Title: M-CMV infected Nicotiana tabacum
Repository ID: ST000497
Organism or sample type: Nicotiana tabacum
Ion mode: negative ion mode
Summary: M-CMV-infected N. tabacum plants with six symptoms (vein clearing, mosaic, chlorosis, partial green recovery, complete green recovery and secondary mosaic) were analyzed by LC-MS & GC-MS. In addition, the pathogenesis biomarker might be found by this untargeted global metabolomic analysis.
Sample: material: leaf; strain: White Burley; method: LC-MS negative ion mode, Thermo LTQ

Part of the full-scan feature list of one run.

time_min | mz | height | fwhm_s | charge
5.50 | 743.7 | 9.2e2 | 5 | -
5.51 | 672.9 | 4.8e3 | 4 | -
5.51 | 684.5 | 4.4e3 | 3 | 1
5.51 | 782.7 | 4.2e3 | 10 | 1
5.51 | 423.5 | 4.0e3 | 7 | -
5.51 | 673.8 | 3.9e3 | 10 | -
5.51 | 710.7 | 3.7e3 | 8 | -
5.51 | 606.7 | 3.4e3 | 4 | -
5.51 | 784.8 | 3.2e3 | 2 | -
5.51 | 371.4 | 3.0e3 | 17 | -
5.51 | 521.7 | 2.6e3 | 10 | -
5.51 | 822.6 | 2.6e3 | 7 | 1
5.51 | 745.7 | 2.4e3 | 5 | 1
5.51 | 383.6 | 2.2e3 | 7 | -
5.51 | 467.5 | 1.9e3 | 4 | -
5.51 | 545.7 | 1.8e3 | 10 | -
5.51 | 441.4 | 1.5e3 | 2 | -
5.51 | 608.8 | 1.4e3 | 5 | -
5.52 | 342.5 | 4.5e3 | 3 | -
5.52 | 684.9 | 4.5e3 | 4 | 1
5.52 | 694.7 | 3.8e3 | 7 | -
5.52 | 657.1 | 3.5e3 | 4 | -
5.52 | 696.9 | 3.5e3 | 3 | -
5.52 | 352.8 | 3.3e3 | 8 | -
5.52 | 689.7 | 3.2e3 | 6 | -
5.52 | 361.5 | 3.0e3 | 8 | -
5.52 | 555.6 | 2.8e3 | 3 | 1
5.52 | 623.9 | 2.8e3 | 12 | -
5.52 | 258.3 | 2.7e3 | 2 | -
5.52 | 550.6 | 2.3e3 | 5 | -
5.52 | 680.0 | 5.3e3 | 6 | -
5.52 | 638.2 | 4.6e3 | 3 | -
5.52 | 653.9 | 3.3e3 | 4 | -
5.52 | 383.2 | 2.6e3 | 6 | -
5.52 | 658.0 | 2.5e3 | 2 | -
5.52 | 793.9 | 2.5e3 | 6 | -
5.52 | 201.2 | 2.5e3 | 3 | -
5.52 | 716.0 | 1.8e3 | 7 | -
5.52 | 104.0 | 1.6e3 | 3 | -
5.52 | 598.5 | 1.2e3 | 5 | -
5.52 | 905.9 | 1.2e3 | 3 | -
5.53 | 477.6 | 3.6e3 | 5 | -
5.53 | 550.9 | 3.0e3 | 5 | 1
5.53 | 695.3 | 2.9e3 | 7 | -
5.53 | 387.3 | 2.8e3 | 3 | -
5.53 | 779.8 | 2.8e3 | 8 | 1
5.53 | 687.7 | 2.6e3 | 3 | -
5.53 | 443.5 | 2.6e3 | 11 | -
5.53 | 856.3 | 2.6e3 | 3 | 1
5.53 | 651.6 | 2.6e3 | 6 | -
5.53 | 943.0 | 2.6e3 | 7 | -
5.53 | 563.7 | 2.2e3 | 14 | -
5.53 | 982.6 | 1.7e3 | 4 | -
5.53 | 430.6 | 1.7e3 | 3 | -
5.54 | 656.3 | 4.2e3 | 4 | -
5.54 | 821.4 | 4.2e3 | 5 | -
5.54 | 810.8 | 4.0e3 | 6 | -
5.54 | 703.8 | 3.4e3 | 6 | -
5.54 | 706.6 | 3.3e3 | 3 | -
5.54 | 478.5 | 2.8e3 | 5 | -
5.54 | 778.7 | 2.7e3 | 12 | -
5.54 | 439.5 | 2.1e3 | 12 | -
5.54 | 435.5 | 2.1e3 | 7 | -
5.54 | 735.9 | 1.1e3 | 3 | -
5.54 | 505.7 | 5.3e3 | 11 | -
5.54 | 464.7 | 5.1e3 | 18 | 1
5.54 | 507.7 | 4.9e3 | 11 | -
5.54 | 846.9 | 4.0e3 | 7 | -
5.54 | 642.6 | 3.3e3 | 5 | 1
5.54 | 358.3 | 3.0e3 | 6 | -
5.54 | 429.4 | 3.0e3 | 8 | -
5.54 | 687.0 | 2.6e3 | 7 | -
5.54 | 708.7 | 2.5e3 | 16 | -
5.54 | 312.6 | 2.4e3 | 13 | -
5.54 | 368.6 | 2.4e3 | 5 | -
5.54 | 805.6 | 2.1e3 | 2 | -
5.54 | 264.4 | 1.8e3 | 12 | -
5.54 | 479.4 | 1.8e3 | 6 | -
5.54 | 627.3 | 1.7e3 | 3 | -
5.54 | 796.5 | 1.3e3 | 7 | -
5.55 | 674.9 | 5.2e3 | 7 | -
5.55 | 678.9 | 4.5e3 | 15 | -
5.55 | 697.4 | 3.3e3 | 7 | -
5.55 | 437.6 | 2.4e3 | 16 | -
5.55 | 693.6 | 2.3e3 | 11 | -
5.55 | 493.5 | 1.8e3 | 5 | -
5.55 | 168.2 | 1.6e3 | 8 | -
5.55 | 543.5 | 1.6e3 | 3 | -
5.55 | 787.0 | 1.1e3 | 3 | -
5.55 | 296.5 | 1.0e3 | 3 | -
5.56 | 461.6 | 3.8e3 | 11 | -
5.56 | 317.5 | 3.7e3 | 6 | -
5.56 | 489.5 | 3.7e3 | 3 | -
5.56 | 691.7 | 3.6e3 | 16 | -
5.56 | 409.5 | 3.3e3 | 4 | -
5.56 | 771.5 | 2.9e3 | 4 | -
5.56 | 896.2 | 2.2e3 | 5 | -
5.56 | 699.7 | 1.8e3 | 9 | -
5.56 | 883.3 | 1.5e3 | 3 | -
5.56 | 552.8 | 1.4e3 | 2 | -
5.56 | 251.2 | 1.4e3 | 2 | -
5.56 | 381.5 | 5.1e3 | 3 | -
5.56 | 751.6 | 4.7e3 | 8 | -
5.56 | 915.7 | 3.5e3 | 3 | -
5.56 | 249.3 | 3.5e3 | 6 | -
5.56 | 679.7 | 3.3e3 | 3 | -
5.56 | 419.5 | 3.1e3 | 17 | -
5.56 | 763.8 | 2.3e3 | 10 | -
5.56 | 577.7 | 2.1e3 | 7 | -
5.56 | 487.6 | 1.9e3 | 3 | -
5.56 | 128.2 | 1.6e3 | 5 | -
5.56 | 126.0 | 1.6e3 | 16 | -
5.56 | 610.6 | 1.4e3 | 5 | -
5.56 | 120.0 | 1.2e3 | 4 | -
5.57 | 732.8 | 4.4e3 | 8 | 1
5.57 | 692.8 | 3.9e3 | 9 | -
5.57 | 508.4 | 2.2e3 | 6 | -
5.57 | 676.9 | 2.0e3 | 5 | -
5.57 | 480.6 | 1.8e3 | 8 | -
5.57 | 671.7 | 1.8e3 | 3 | -
5.57 | 865.3 | 1.7e3 | 8 | -
5.57 | 148.1 | 1.6e3 | 10 | -
5.57 | 616.5 | 1.4e3 | 4 | -
5.58 | 587.5 | 4.9e3 | 3 | -
5.58 | 903.6 | 2.8e3 | 6 | 1
5.58 | 823.3 | 2.6e3 | 5 | -
5.58 | 726.8 | 2.5e3 | 5 | -
5.58 | 382.6 | 2.4e3 | 3 | -
5.58 | 813.0 | 2.2e3 | 5 | -
5.58 | 597.6 | 2.1e3 | 9 | -
5.58 | 945.4 | 2.1e3 | 4 | -
5.58 | 739.7 | 1.7e3 | 9 | -
5.58 | 891.7 | 1.5e3 | 4 | -
5.58 | 453.6 | 1.3e3 | 7 | -
5.58 | 515.5 | 1.1e3 | 3 | -
5.58 | 247.3 | 8.2e2 | 5 | -
5.59 | 398.5 | 3.9e3 | 8 | -
5.59 | 727.9 | 3.6e3 | 3 | -
5.59 | 879.8 | 3.5e3 | 2 | -
5.59 | 990.5 | 3.5e3 | 2 | -
5.59 | 814.9 | 3.4e3 | 2 | -
5.59 | 843.8 | 3.3e3 | 2 | -
5.59 | 509.4 | 3.2e3 | 2 | -
5.59 | 558.1 | 3.0e3 | 2 | -
5.59 | 869.7 | 2.7e3 | 5 | -
5.59 | 901.3 | 2.5e3 | 3 | -
5.59 | 449.6 | 2.3e3 | 6 | -
5.59 | 697.8 | 2.3e3 | 5 | -
5.59 | 898.3 | 2.2e3 | 3 | -
5.59 | 324.4 | 2.1e3 | 3 | -
5.59 | 897.2 | 2.1e3 | 4 | -
5.59 | 111.1 | 1.9e3 | 12 | -
5.59 | 811.8 | 1.8e3 | 8 | -
5.59 | 200.2 | 1.7e3 | 6 | -
5.59 | 365.1 | 1.6e3 | 4 | -
5.59 | 892.4 | 1.6e3 | 4 | -
5.59 | 701.1 | 5.2e3 | 3 | -
5.59 | 595.2 | 5.1e3 | 6 | -
5.59 | 639.4 | 5.1e3 | 3 | -
5.59 | 941.7 | 4.6e3 | 10 | -
5.59 | 513.3 | 3.1e3 | 10 | -
5.59 | 504.8 | 2.4e3 | 3 | -
5.59 | 794.7 | 2.1e3 | 4 | -
5.59 | 841.9 | 1.6e3 | 3 | -
5.59 | 479.7 | 1.5e3 | 5 | -
5.60 | 691.1 | 3.1e3 | 7 | -
5.60 | 781.8 | 2.1e3 | 3 | -
5.60 | 704.7 | 1.8e3 | 2 | -
5.60 | 310.8 | 1.6e3 | 3 | -
5.60 | 108.0 | 1.5e3 | 8 | -
5.60 | 201.2 | 1.3e3 | 3 | -
5.61 | 749.4 | 4.9e3 | 6 | 1
5.61 | 792.7 | 3.7e3 | 13 | -
5.61 | 677.8 | 3.6e3 | 6 | -
5.61 | 655.7 | 3.4e3 | 7 | -
5.61 | 701.7 | 3.2e3 | 10 | -
5.61 | 654.4 | 2.9e3 | 3 | -
5.61 | 641.9 | 1.4e3 | 6 | -
5.61 | 551.6 | 1.3e3 | 4 | -
5.61 | 737.6 | 3.5e3 | 9 | -
5.61 | 765.7 | 3.3e3 | 3 | 1
5.61 | 717.0 | 3.2e3 | 3 | -
5.61 | 681.6 | 3.1e3 | 4 | -
5.61 | 463.8 | 2.9e3 | 1 | -
5.61 | 712.8 | 2.8e3 | 4 | -
5.61 | 730.9 | 1.9e3 | 3 | -
5.61 | 801.9 | 1.8e3 | 9 | -
5.61 | 389.5 | 1.4e3 | 2 | -
5.62 | 595.6 | 5.0e3 | 15 | -
5.62 | 664.1 | 4.5e3 | 3 | -
5.62 | 915.4 | 3.7e3 | 10 | -
5.62 | 822.3 | 3.6e3 | 9 | -
5.62 | 300.6 | 3.6e3 | 2 | -
5.62 | 696.5 | 3.1e3 | 5 | -
5.62 | 677.3 | 2.8e3 | 3 | -
5.62 | 656.5 | 2.4e3 | 3 | -
5.62 | 818.3 | 2.3e3 | 5 | -
5.62 | 685.7 | 2.3e3 | 4 | -
5.62 | 617.5 | 1.7e3 | 5 | -
5.62 | 538.5 | 1.4e3 | 3 | -
5.62 | 878.7 | 1.4e3 | 5 | -
5.62 | 244.3 | 7.8e2 | 3 | -
5.63 | 870.1 | 5.2e3 | 8 | -
5.63 | 489.4 | 3.9e3 | 2 | -
5.63 | 850.4 | 3.0e3 | 13 | -
5.63 | 465.6 | 2.6e3 | 4 | -
5.63 | 511.6 | 2.2e3 | 5 | -
5.63 | 429.0 | 2.0e3 | 6 | -
5.63 | 376.3 | 1.6e3 | 7 | -
5.63 | 714.6 | 1.5e3 | 5 | -
5.63 | 764.9 | 1.1e3 | 4 | -
5.63 | 486.7 | 7.9e2 | 3 | -
5.64 | 952.5 | 1.6e3 | 3 | -
5.64 | 743.9 | 1.0e3 | 3 | -
5.64 | 656.7 | 4.0e3 | 3 | -
5.64 | 695.8 | 2.2e3 | 6 | -
5.65 | 270.4 | 3.6e3 | 2 | -
5.65 | 443.3 | 2.8e3 | 3 | -
5.65 | 807.7 | 2.0e3 | 12 | -
5.65 | 625.1 | 1.8e3 | 4 | -
5.65 | 498.7 | 1.5e3 | 5 | -
5.66 | 633.8 | 2.8e3 | 15 | -
5.66 | 211.2 | 1.3e3 | 11 | -
5.66 | 963.6 | 1.1e3 | 5 | -
5.66 | 884.6 | 4.5e3 | 6 | -
5.66 | 738.7 | 3.3e3 | 6 | -
5.66 | 410.6 | 2.9e3 | 2 | -
5.66 | 545.6 | 2.3e3 | 4 | -
5.66 | 499.3 | 1.9e3 | 3 | -
5.66 | 904.4 | 1.8e3 | 2 | -
5.66 | 523.2 | 1.0e3 | 2 | -
5.66 | 756.6 | 9.9e2 | 4 | -
5.66 | 608.7 | 9.6e2 | 6 | -
5.67 | 683.6 | 5.4e3 | 7 | -
5.67 | 291.4 | 4.3e3 | 3 | -
5.67 | 971.0 | 1.7e3 | 5 | -
5.67 | 215.2 | 1.6e3 | 11 | -
5.67 | 182.4 | 1.4e3 | 4 | -
5.67 | 752.6 | 1.3e3 | 3 | -
5.68 | 677.6 | 3.5e3 | 3 | -
5.68 | 380.4 | 2.3e3 | 7 | -
5.68 | 932.0 | 2.2e3 | 11 | -
5.68 | 383.0 | 2.1e3 | 4 | -
5.68 | 971.9 | 1.7e3 | 8 | -
5.68 | 727.0 | 1.6e3 | 5 | -
5.68 | 897.7 | 1.4e3 | 5 | -
5.68 | 593.5 | 1.4e3 | 4 | -
5.68 | 451.6 | 1.3e3 | 4 | -
5.69 | 709.3 | 4.3e3 | 5 | -
5.69 | 144.2 | 3.5e3 | 25 | -
5.69 | 822.5 | 3.0e3 | 5 | 1
5.69 | 379.3 | 2.8e3 | 6 | -
5.69 | 932.7 | 2.7e3 | 4 | -
5.69 | 841.7 | 2.6e3 | 8 | -
5.69 | 534.4 | 1.8e3 | 4 | -
5.69 | 641.3 | 1.8e3 | 8 | -
5.69 | 944.7 | 1.6e3 | 6 | -
5.69 | 713.7 | 1.4e3 | 5 | -
5.69 | 324.4 | 1.3e3 | 2 | -
5.69 | 671.5 | 1.2e3 | 3 | -
5.69 | 734.7 | 1.2e3 | 4 | -
5.69 | 358.0 | 2.4e3 | 3 | -
5.69 | 695.1 | 2.1e3 | 5 | -
5.69 | 690.7 | 2.1e3 | 5 | -
5.69 | 369.4 | 2.1e3 | 7 | -
5.69 | 421.4 | 1.9e3 | 10 | -
5.69 | 388.5 | 1.8e3 | 3 | -
5.69 | 869.2 | 1.8e3 | 11 | -
5.69 | 485.5 | 1.7e3 | 3 | -
5.69 | 917.5 | 1.3e3 | 4 | -
5.69 | 251.1 | 1.2e3 | 7 | -
5.69 | 170.1 | 1.1e3 | 3 | -
5.69 | 370.7 | 1.0e3 | 4 | -
5.70 | 295.4 | 4.8e3 | 2 | -
5.70 | 684.6 | 3.6e3 | 7 | -
5.70 | 666.2 | 3.0e3 | 6 | -
5.70 | 751.6 | 2.6e3 | 3 | -
5.70 | 757.8 | 1.7e3 | 2 | -
5.70 | 855.5 | 1.7e3 | 4 | -
5.70 | 322.7 | 1.3e3 | 5 | -
5.70 | 715.7 | 1.3e3 | 6 | -
5.70 | 193.1 | 9.1e2 | 4 | -
5.71 | 368.5 | 3.2e3 | 7 | -
5.71 | 819.0 | 2.3e3 | 4 | -
5.71 | 508.5 | 2.0e3 | 7 | -
5.71 | 385.1 | 1.3e3 | 2 | -
5.71 | 428.7 | 1.1e3 | 3 | -
5.72 | 638.2 | 4.7e3 | 5 | -
5.72 | 420.7 | 2.8e3 | 7 | -
5.72 | 793.7 | 2.7e3 | 4 | -
5.72 | 928.9 | 1.7e3 | 9 | -
5.72 | 250.3 | 1.3e3 | 11 | -
5.72 | 120.0 | 1.3e3 | 16 | -
5.72 | 523.5 | 1.2e3 | 6 | -
5.72 | 978.6 | 1.1e3 | 4 | -
5.72 | 907.3 | 9.1e2 | 5 | -
5.72 | 681.4 | 3.2e3 | 3 | -
5.72 | 655.8 | 3.0e3 | 4 | -
5.72 | 752.6 | 2.4e3 | 3 | -
5.72 | 853.5 | 2.1e3 | 2 | -
5.72 | 957.7 | 1.4e3 | 6 | -
5.72 | 905.4 | 1.0e3 | 4 | -
5.72 | 482.6 | 8.8e2 | 4 | -
5.72 | 435.6 | 8.4e2 | 3 | -
5.73 | 499.5 | 3.1e3 | 3 | 1
5.73 | 891.3 | 2.1e3 | 20 | -
5.73 | 809.7 | 1.8e3 | 4 | -
5.73 | 132.0 | 1.5e3 | 5 | -
5.73 | 609.7 | 1.3e3 | 3 | -
5.73 | 624.9 | 1.3e3 | 3 | -
5.73 | 902.1 | 1.0e3 | 2 | -
5.74 | 505.8 | 4.0e3 | 2 | -
5.74 | 172.4 | 3.8e3 | 4 | -
5.74 | 682.2 | 2.8e3 | 2 | -
5.74 | 935.0 | 1.9e3 | 4 | -
5.74 | 903.2 | 1.9e3 | 3 | -
5.74 | 697.8 | 1.6e3 | 3 | -
5.74 | 703.0 | 1.4e3 | 3 | -
5.74 | 771.6 | 1.0e3 | 7 | -
5.74 | 263.2 | 8.2e2 | 3 | -
5.74 | 335.5 | 7.8e2 | 2 | -
5.75 | 858.8 | 5.5e3 | 2 | -
5.75 | 711.6 | 3.3e3 | 4 | -
5.75 | 707.7 | 2.2e3 | 5 | 1
5.75 | 385.5 | 1.5e3 | 4 | -
5.75 | 395.6 | 1.5e3 | 4 | -
5.75 | 686.7 | 1.4e3 | 4 | -
5.75 | 895.7 | 1.3e3 | 7 | -
5.75 | 615.7 | 8.4e2 | 3 | -
5.75 | 415.3 | 4.2e3 | 3 | -
5.75 | 233.3 | 4.2e3 | 3 | -
5.75 | 822.2 | 4.1e3 | 4 | -
5.75 | 654.5 | 3.4e3 | 3 | -
5.75 | 774.4 | 3.3e3 | 4 | -
5.75 | 806.7 | 2.4e3 | 5 | -
5.75 | 954.9 | 2.0e3 | 3 | -
5.75 | 688.8 | 1.8e3 | 8 | -
5.75 | 750.5 | 1.7e3 | 5 | -
5.75 | 933.2 | 1.6e3 | 4 | -
5.75 | 128.3 | 1.6e3 | 2 | -
5.75 | 553.5 | 1.3e3 | 6 | -
5.75 | 730.7 | 1.3e3 | 4 | -
5.75 | 906.7 | 1.3e3 | 4 | -
5.75 | 377.4 | 1.2e3 | 6 | -
5.75 | 738.5 | 1.2e3 | 3 | -
5.75 | 485.7 | 1.2e3 | 3 | -
5.75 | 524.7 | 9.5e2 | 3 | -
5.76 | 595.4 | 4.6e3 | 3 | -
5.76 | 593.9 | 3.1e3 | 5 | -
5.76 | 264.3 | 2.9e3 | 4 | -
5.76 | 352.5 | 2.8e3 | 3 | -
5.76 | 465.8 | 2.7e3 | 5 | -
5.76 | 855.3 | 2.3e3 | 6 | -
5.76 | 703.6 | 2.3e3 | 4 | -
5.76 | 854.4 | 2.0e3 | 8 | -
5.76 | 340.5 | 1.6e3 | 7 | -
5.76 | 641.9 | 1.5e3 | 3 | -
5.76 | 156.3 | 1.4e3 | 6 | -
5.76 | 308.4 | 1.3e3 | 5 | -
5.76 | 511.5 | 8.8e2 | 2 | -
5.76 | 743.8 | 8.7e2 | 4 | -
5.77 | 295.5 | 4.8e3 | 2 | 1
5.77 | 393.6 | 3.0e3 | 3 | -
5.77 | 870.5 | 2.7e3 | 3 | -
5.77 | 942.1 | 2.6e3 | 3 | -
5.77 | 670.8 | 1.8e3 | 4 | -
5.77 | 466.7 | 1.7e3 | 6 | -
5.77 | 425.6 | 1.7e3 | 4 | -
5.77 | 408.7 | 1.6e3 | 6 | -
5.77 | 195.1 | 7.9e2 | 5 | -
5.77 | 736.1 | 7.2e2 | 5 | -
5.78 | 856.4 | 3.1e3 | 6 | -
5.78 | 789.1 | 2.8e3 | 5 | -
5.78 | 692.3 | 2.6e3 | 13 | -
5.78 | 877.7 | 2.5e3 | 10 | -
5.78 | 723.3 | 2.1e3 | 4 | 1
5.78 | 865.2 | 1.4e3 | 4 | -
5.78 | 497.5 | 1.3e3 | 4 | -
5.78 | 650.7 | 5.1e3 | 3 | 1
5.78 | 416.6 | 4.2e3 | 2 | -
5.78 | 765.6 | 3.2e3 | 2 | -
5.78 | 965.7 | 2.1e3 | 2 | -
5.78 | 94.0 | 2.0e3 | 5 | -
5.78 | 365.4 | 1.6e3 | 3 | -
5.78 | 706.7 | 1.6e3 | 9 | -
5.78 | 815.9 | 1.5e3 | 2 | -
5.78 | 342.6 | 9.4e2 | 5 | -
5.79 | 939.6 | 5.5e3 | 8 | 1
5.79 | 339.5 | 4.3e3 | 5 | -
5.79 | 544.4 | 3.7e3 | 3 | -
5.79 | 315.5 | 3.4e3 | 3 | -
5.79 | 655.7 | 3.2e3 | 3 | -
5.79 | 763.7 | 3.2e3 | 3 | -
5.79 | 98.0 | 2.6e3 | 8 | -
5.79 | 675.8 | 1.8e3 | 10 | -
5.79 | 364.4 | 1.6e3 | 4 | -
5.79 | 723.9 | 1.4e3 | 3 | -
5.79 | 439.5 | 1.3e3 | 7 | -
5.79 | 503.5 | 8.6e2 | 7 | -
5.80 | 748.6 | 4.4e3 | 9 | -
